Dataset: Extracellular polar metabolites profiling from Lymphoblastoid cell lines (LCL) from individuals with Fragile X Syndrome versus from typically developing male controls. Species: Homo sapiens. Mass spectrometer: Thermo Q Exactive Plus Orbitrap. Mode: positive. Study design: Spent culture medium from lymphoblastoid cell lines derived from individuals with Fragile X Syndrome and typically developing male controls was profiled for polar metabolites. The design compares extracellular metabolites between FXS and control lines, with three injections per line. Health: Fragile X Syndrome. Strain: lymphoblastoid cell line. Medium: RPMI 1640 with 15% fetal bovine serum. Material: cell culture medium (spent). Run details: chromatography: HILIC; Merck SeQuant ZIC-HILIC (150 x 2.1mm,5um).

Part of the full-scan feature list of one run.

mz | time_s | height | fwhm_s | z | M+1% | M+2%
709.072 | 454 | 1.5e5 | 13 | - | - | -
393.050 | 454 | 1.3e5 | 12 | - | - | -
442.059 | 454 | 1.1e5 | 13 | - | - | -
83.050 | 454 | 9.1e4 | 17 | - | - | -
264.108 | 454 | 8.9e4 | 12 | - | - | -
450.047 | 454 | 8.3e4 | 13 | - | - | -
181.037 | 454 | 5.6e4 | 12 | - | - | -
607.059 | 454 | 5.6e4 | 10 | - | - | -
707.074 | 454 | 4.9e4 | 10 | - | - | -
156.984 | 454 | 4.1e4 | 13 | - | - | -
287.060 | 455 | 9.4e4 | 14 | - | - | -
212.087 | 455 | 8.5e4 | 22 | - | - | -
373.150 | 455 | 7.8e4 | 10 | - | - | -
86.084 | 455 | 4.3e4 | 26 | - | - | -
251.038 | 455 | 3.4e4 | 10 | - | - | -
605.061 | 455 | 3.4e4 | 10 | - | - | -
173.056 | 455 | 3.3e4 | 9 | - | - | -
282.118 | 457 | 1.1e5 | 14 | 1 | 30 | -
147.065 | 457 | 8.7e4 | 14 | - | - | -
159.076 | 457 | 3.1e4 | 12 | - | - | -
286.139 | 458 | 1.6e5 | 13 | - | - | -
111.044 | 458 | 1.2e5 | 34 | - | - | -
264.053 | 458 | 1.2e5 | 20 | - | - | -
304.086 | 458 | 6.5e4 | 12 | - | - | -
331.121 | 458 | 5.4e4 | 10 | - | - | -
663.452 | 458 | 4.2e4 | 20 | - | - | -
112.040 | 458 | 3.4e4 | 10 | - | - | -
332.117 | 460 | 2.1e5 | 14 | - | - | -
418.208 | 460 | 2.0e5 | 13 | - | - | -
337.160 | 460 | 1.8e5 | 9 | - | - | -
241.129 | 460 | 1.8e5 | 14 | - | - | -
283.140 | 460 | 1.6e5 | 13 | - | - | -
131.086 | 460 | 1.4e5 | 267 | - | - | -
142.074 | 460 | 1.0e5 | 9 | - | - | -
182.033 | 460 | 1.0e5 | 27 | - | - | -
241.032 | 460 | 9.1e4 | 13 | - | - | -
82.945 | 460 | 7.9e4 | 17 | - | - | -
141.006 | 460 | 7.1e4 | 27 | - | - | -
262.073 | 460 | 5.0e4 | 27 | - | - | -
294.118 | 460 | 4.9e4 | 9 | - | - | -
188.092 | 460 | 4.4e4 | 27 | - | - | -
80.948 | 461 | 1.9e5 | 39 | - | - | -
416.193 | 461 | 1.6e5 | 7 | - | - | -
248.113 | 461 | 1.0e5 | 9 | - | - | -
213.094 | 461 | 8.8e4 | 29 | - | - | -
265.103 | 461 | 8.0e4 | 7 | - | - | -
355.170 | 461 | 7.8e4 | 13 | - | - | -
309.041 | 461 | 7.2e4 | 13 | - | - | -
188.103 | 461 | 5.7e4 | 9 | - | - | -
346.124 | 461 | 5.3e4 | 10 | - | - | -
127.099 | 461 | 5.0e4 | 20 | - | - | -
120.056 | 461 | 4.3e4 | 19 | - | - | -
201.087 | 461 | 4.2e4 | 14 | - | - | -
184.030 | 461 | 4.2e4 | 26 | - | - | -
220.133 | 461 | 4.1e4 | 30 | - | - | -
130.097 | 462 | 8.4e4 | 22 | - | - | -
314.084 | 462 | 5.6e4 | 7 | - | - | -
81.058 | 462 | 3.6e4 | 14 | - | - | -
150.112 | 462 | 3.6e4 | 14 | - | - | -
697.993 | 462 | 3.4e4 | 6 | - | - | -
284.197 | 464 | 2.4e5 | 16 | - | - | -
215.983 | 464 | 1.5e5 | 13 | - | - | -
244.118 | 464 | 6.8e4 | 12 | - | - | -
88.079 | 464 | 5.4e4 | 16 | - | - | -
204.123 | 464 | 5.1e4 | 16 | - | - | -
141.051 | 464 | 4.9e4 | 12 | - | - | -
173.165 | 464 | 4.5e4 | 16 | - | - | -
186.008 | 464 | 4.1e4 | 23 | - | - | -
208.133 | 464 | 3.9e4 | 23 | - | - | -
226.107 | 464 | 3.8e4 | 9 | - | - | -
241.118 | 464 | 3.5e4 | 10 | - | - | -
354.077 | 465 | 1.1e5 | 13 | - | - | -
288.118 | 465 | 6.9e4 | 7 | - | - | -
157.170 | 465 | 5.4e4 | 14 | - | - | -
153.138 | 465 | 4.8e4 | 46 | - | - | -
104.037 | 465 | 4.3e4 | 46 | - | - | -
183.160 | 465 | 4.0e4 | 7 | - | - | -
95.086 | 465 | 3.7e4 | 29 | - | - | -
103.087 | 465 | 3.2e4 | 14 | - | - | -
115.964 | 467 | 1.9e5 | 22 | - | - | -
950.706 | 467 | 1.9e5 | 22 | 3 | 191 | -
198.124 | 467 | 5.7e4 | 20 | - | - | -
139.018 | 467 | 5.3e4 | 13 | - | - | -
166.064 | 467 | 4.3e4 | 13 | - | - | -
233.063 | 468 | 3.1e5 | 10 | - | - | -
292.102 | 468 | 2.6e5 | 17 | 1 | 15 | -
187.108 | 468 | 2.4e5 | 14 | 1 | 19 | -
128.954 | 468 | 1.7e5 | 29 | - | - | -
393.117 | 468 | 1.6e5 | 13 | - | - | -
303.118 | 468 | 1.1e5 | 14 | - | - | -
248.137 | 468 | 8.5e4 | 12 | - | - | -
286.090 | 468 | 7.6e4 | 7 | - | - | -
116.962 | 468 | 4.2e4 | 9 | - | - | -
113.104 | 468 | 4.0e4 | 16 | - | - | -
405.189 | 470 | 3.4e5 | 12 | 1 | 13 | -
332.095 | 470 | 3.3e5 | 12 | - | - | -
351.158 | 470 | 2.3e5 | 14 | - | - | -
89.108 | 470 | 1.1e5 | 19 | - | - | -
227.100 | 470 | 9.7e4 | 9 | - | - | -
415.210 | 470 | 8.6e4 | 14 | - | - | -
